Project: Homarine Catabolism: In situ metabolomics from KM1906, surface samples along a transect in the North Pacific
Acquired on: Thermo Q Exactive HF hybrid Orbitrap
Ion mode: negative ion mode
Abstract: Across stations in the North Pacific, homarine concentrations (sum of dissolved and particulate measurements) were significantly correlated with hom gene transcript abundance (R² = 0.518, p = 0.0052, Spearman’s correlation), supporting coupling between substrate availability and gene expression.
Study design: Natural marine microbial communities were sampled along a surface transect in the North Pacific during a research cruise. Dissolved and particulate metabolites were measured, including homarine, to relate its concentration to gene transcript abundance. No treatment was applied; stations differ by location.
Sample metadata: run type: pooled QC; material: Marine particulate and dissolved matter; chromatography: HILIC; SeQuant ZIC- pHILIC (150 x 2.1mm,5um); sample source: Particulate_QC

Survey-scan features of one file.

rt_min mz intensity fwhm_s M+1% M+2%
17.20 98.955 5.7e5 13 - -
17.23 154.946 1.6e6 58 - -
17.25 172.957 4.2e6 57 - -
17.25 137.940 7.5e5 48 - -
17.26 95.979 7.4e5 20 - -
17.31 96.959 7.2e7 4 - -
17.31 194.927 2.4e7 4 - -
17.31 248.973 1.5e7 4 2 -
17.31 134.894 1.3e7 6 - -
17.31 98.955 3.3e6 4 - -
17.31 80.916 3.0e6 5 - -
17.31 78.918 2.7e6 4 - -
17.31 98.966 9.2e5 4 - -
17.31 99.925 8.4e5 6 - -
17.31 252.915 7.6e5 4 - -
17.31 98.963 5.6e5 4 - -
17.31 97.958 5.2e5 4 - -
17.33 208.934 9.8e5 56 - -
17.39 365.036 5.2e5 15 13 -
17.43 96.976 5.3e5 24 - -
17.47 83.024 1.2e6 13 - -
17.47 91.029 7.0e5 20 - -
17.47 68.013 5.5e5 9 - -
17.48 116.927 9.0e5 7 - -
17.54 137.940 9.2e5 9 - -
17.56 61.987 1.6e6 11 - -
17.59 107.035 1.6e6 33 - -
17.62 118.941 1.5e6 6 - -
17.65 137.939 1.3e6 7 - -
17.65 270.925 8.5e5 20 - -
17.65 347.026 5.6e5 12 19 -
17.67 348.903 5.3e5 21 26 20
17.68 252.915 1.1e6 13 - -
17.70 238.891 2.4e7 11 0 2
17.70 394.846 9.9e5 9 11 8
17.70 78.958 5.3e5 13 - -
17.70 316.869 5.3e5 10 - -
17.70 376.836 4.5e5 8 - -
17.71 260.874 1.8e6 17 - -
17.71 118.941 1.8e6 9 - -
17.71 158.924 1.5e6 14 - -
17.73 282.856 5.6e5 15 - -
17.81 137.940 1.3e6 26 - -
17.82 131.035 4.3e5 9 - -
17.84 96.976 5.1e5 21 - -
17.87 61.987 1.4e6 4 - -
17.93 61.987 1.3e6 5 - -
17.96 107.036 7.2e5 5 - -
17.98 96.976 5.3e5 17 - -
18.05 107.035 1.4e6 10 - -
18.19 61.987 1.4e6 6 - -
18.21 91.029 7.9e5 31 - -
18.21 95.979 7.5e5 32 - -
18.21 68.013 6.7e5 5 - -
18.21 120.056 5.3e5 9 - -
18.30 61.987 1.4e6 16 - -
18.39 65.013 5.9e5 9 - -
18.39 131.035 4.7e5 13 - -
18.41 121.051 4.5e5 15 - -
18.42 91.029 7.3e5 10 - -
18.42 163.062 5.2e5 14 - -
18.47 106.040 5.1e6 17 - -
18.47 107.035 1.7e6 12 - -
18.47 109.040 1.5e6 11 - -
18.47 83.024 1.2e6 10 - -
18.47 145.051 7.6e5 10 9 -
18.47 136.051 5.4e5 17 - -
18.47 134.035 4.8e5 17 - -
18.47 92.024 4.6e5 12 - -
18.47 82.029 4.3e5 10 - -
18.50 173.104 6.6e5 29 8 -
18.58 183.112 8.2e5 30 - -
18.67 96.976 4.9e5 10 - -
18.68 95.979 7.7e5 27 - -
18.73 61.987 1.4e6 6 - -
18.74 132.056 9.7e5 10 10 -
18.76 106.040 4.6e6 7 5 2
18.76 109.040 1.5e6 8 6 -
18.76 107.035 1.5e6 5 5 -
18.76 83.024 1.3e6 7 - -
18.76 91.029 7.5e5 7 - -
18.76 145.051 6.6e5 7 - -
18.76 148.051 5.1e5 7 - -
18.76 136.051 4.9e5 7 - -
18.76 68.013 4.8e5 8 - -
18.76 105.045 4.5e5 8 - -
18.79 135.944 5.2e6 100 - -
18.82 137.939 2.0e6 65 - -
18.82 96.976 5.3e5 4 - -
18.85 61.987 1.4e6 11 - -
18.85 100.984 4.3e5 175 - -
18.87 184.937 6.9e5 70 - -
18.93 96.976 6.0e5 10 - -
18.93 109.941 5.0e5 57 - -
18.94 95.979 8.5e5 8 - -
19.02 61.987 1.4e6 7 - -
19.02 95.979 8.9e5 12 - -
19.04 109.040 1.4e6 6 - -
19.04 91.029 7.2e5 4 - -
19.04 145.051 7.0e5 6 - -
